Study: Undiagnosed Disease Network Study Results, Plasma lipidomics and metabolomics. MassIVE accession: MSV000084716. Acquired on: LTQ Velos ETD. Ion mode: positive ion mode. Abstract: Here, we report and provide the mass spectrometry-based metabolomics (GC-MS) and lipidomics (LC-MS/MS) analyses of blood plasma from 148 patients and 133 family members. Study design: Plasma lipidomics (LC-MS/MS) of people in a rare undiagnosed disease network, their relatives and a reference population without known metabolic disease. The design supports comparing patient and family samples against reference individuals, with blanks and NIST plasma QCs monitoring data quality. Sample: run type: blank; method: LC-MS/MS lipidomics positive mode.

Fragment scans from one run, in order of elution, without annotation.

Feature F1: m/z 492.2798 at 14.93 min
medium, 10 to 50%: 123.0956 157.1015 362.2072 432.1706 447.3807 457.3371 473.4261 483.7194. tall, over 50%: 474.3882 475.3518.

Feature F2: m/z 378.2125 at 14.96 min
medium, 10 to 50%: 97.0895 99.1349 111.0543 113.0831 115.1213 157.0731 248.1577 318.2854. tall, over 50%: 360.2362 361.2823.

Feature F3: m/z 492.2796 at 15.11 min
medium, 10 to 50%: 123.0963 157.1465 362.2819 432.2272 434.3251 447.3954 457.2430 475.2592 483.5258. tall, over 50%: 474.2862.

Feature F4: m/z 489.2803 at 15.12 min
medium, 10 to 50%: 317.0931 377.2455 401.3814 429.2730 431.2618 454.1532 470.4753. tall, over 50%: 471.3651 472.2414 480.9581.

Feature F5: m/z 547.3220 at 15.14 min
medium, 10 to 50%: 417.3327 459.3947 473.3141 487.2792 489.3336 503.3313 512.2993 528.5958. tall, over 50%: 529.3951 530.3401.

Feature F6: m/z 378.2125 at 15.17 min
medium, 10 to 50%: 97.0883 111.0687 113.0755 115.1051 141.0203 157.0279 248.1374. tall, over 50%: 99.0525 360.1617 361.2144.

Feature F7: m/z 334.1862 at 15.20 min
medium, 10 to 50%: 99.0671 101.1233 109.1110 113.1133 167.2025 169.2126 171.1543 215.2208. tall, over 50%: 316.2547 317.1431.

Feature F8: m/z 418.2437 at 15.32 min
short, up to 10%: 109.1014 187.1948 227.0318 282.1379 335.7687 335.8306. medium, 10 to 50%: 123.0800 149.0234. tall, over 50%: 360.8392.

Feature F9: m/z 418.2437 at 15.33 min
medium, 10 to 50%: 85.0780 127.0776 148.9894 293.2111 331.3749 359.1581 363.2706 402.1893. tall, over 50%: 275.1111 401.2295.

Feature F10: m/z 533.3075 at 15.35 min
medium, 10 to 50%: 403.2759 445.3158 457.3935 473.3456 475.2714 497.5175 514.5242 516.3307. tall, over 50%: 515.4279 524.9320.

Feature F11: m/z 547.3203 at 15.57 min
short, up to 10%: 347.1795. medium, 10 to 50%: 417.2409 487.2334 489.2994 503.2961 512.3905 528.5953 538.7388. tall, over 50%: 529.4344 530.3631.

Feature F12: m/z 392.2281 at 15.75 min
short, up to 10%: 93.1005 97.0648 146.9209 167.0339 168.0375 207.9571 307.8170. medium, 10 to 50%: 150.0268. tall, over 50%: 149.0234.

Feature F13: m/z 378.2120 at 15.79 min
medium, 10 to 50%: 99.0711 101.0914 113.1406 115.1099 157.0962 248.2036 318.2649 360.3936 361.2618. tall, over 50%: 378.2108.

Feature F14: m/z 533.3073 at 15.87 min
medium, 10 to 50%: 403.3117 445.3235 473.1700 473.9600 475.2460 489.3567 498.3773 516.3350. tall, over 50%: 515.3414 524.9506.

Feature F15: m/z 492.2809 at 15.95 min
short, up to 10%: 123.1106 483.6624. medium, 10 to 50%: 362.3105 432.3267 446.4722 457.3045 473.6530 475.3517. tall, over 50%: 447.3458 474.5055.

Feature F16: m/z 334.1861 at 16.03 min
medium, 10 to 50%: 99.1380 101.0956 149.1699 157.0262 167.1210 169.0616 171.1361 215.1607. tall, over 50%: 316.2321 317.2289.

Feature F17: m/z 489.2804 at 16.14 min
medium, 10 to 50%: 317.2092 359.0896 377.1747 401.1349 429.1328 431.2790 445.1245. tall, over 50%: 471.3514 472.2361 480.7229.

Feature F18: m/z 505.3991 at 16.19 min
short, up to 10%: 405.3839 417.3368 447.2574 461.3195 470.3918 497.2375. medium, 10 to 50%: 445.3926 487.4489 488.4066. tall, over 50%: 505.3926.

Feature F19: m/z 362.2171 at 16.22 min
short, up to 10%: 111.0886 157.0722 302.2025 327.3072. medium, 10 to 50%: 97.1140 99.0477 113.0296 344.3190. tall, over 50%: 345.2126 362.2216.

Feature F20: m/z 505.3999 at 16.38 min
short, up to 10%: 391.3458 405.3276 417.3585 447.3341 470.3282 496.7897. medium, 10 to 50%: 445.3641 487.3630 488.3509. tall, over 50%: 505.3950.

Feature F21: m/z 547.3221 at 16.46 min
medium, 10 to 50%: 417.2317 459.3645 487.2382 489.2525 501.4713 503.0725 511.4433 528.7325. tall, over 50%: 529.4666 530.3544.

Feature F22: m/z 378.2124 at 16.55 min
medium, 10 to 50%: 97.0937 113.0946 115.0672 123.1444 157.1526 248.2141 343.2305. tall, over 50%: 99.0244 360.3294 361.2286.

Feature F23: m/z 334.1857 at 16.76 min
medium, 10 to 50%: 101.1358 113.0275 157.1397 167.1354 169.1734 171.1675 215.2117 299.2171. tall, over 50%: 316.2469 317.1216.

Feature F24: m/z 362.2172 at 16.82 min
short, up to 10%: 101.0920 114.9878 123.0223 215.0334 302.2127. medium, 10 to 50%: 99.0286 113.1268 157.0833 344.2762. tall, over 50%: 345.2320.

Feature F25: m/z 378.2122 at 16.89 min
medium, 10 to 50%: 97.0575 111.1433 113.1375 115.1145 123.1111 141.0954 157.0846. tall, over 50%: 99.0632 360.2184 361.2445.

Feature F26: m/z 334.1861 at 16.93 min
medium, 10 to 50%: 97.0776 99.0990 109.0538 113.0652 115.1410 157.1068 169.2033 171.1447. tall, over 50%: 316.1780 317.1392.

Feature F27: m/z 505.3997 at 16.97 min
medium, 10 to 50%: 417.3716 445.3015 447.2896 459.3806 461.3126 469.3554 470.2287 488.2976 496.6791. tall, over 50%: 487.3701.

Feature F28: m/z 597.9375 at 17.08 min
short, up to 10%: 509.2130 523.3051. medium, 10 to 50%: 467.2775 537.3177 539.3967 540.2410 579.4125 580.4047. tall, over 50%: 537.9268 581.4742.

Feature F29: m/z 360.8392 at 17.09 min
short, up to 10%: 191.2102 217.2637 233.2625 325.3022. medium, 10 to 50%: 301.2956 319.0909 333.3224 342.2678 344.2655. tall, over 50%: 343.2694.

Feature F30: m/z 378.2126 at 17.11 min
tall, over 50%: 97.0960 99.1044 111.0533 113.0258 115.1275 141.0214 157.0287 248.1883 318.3260 361.2854.
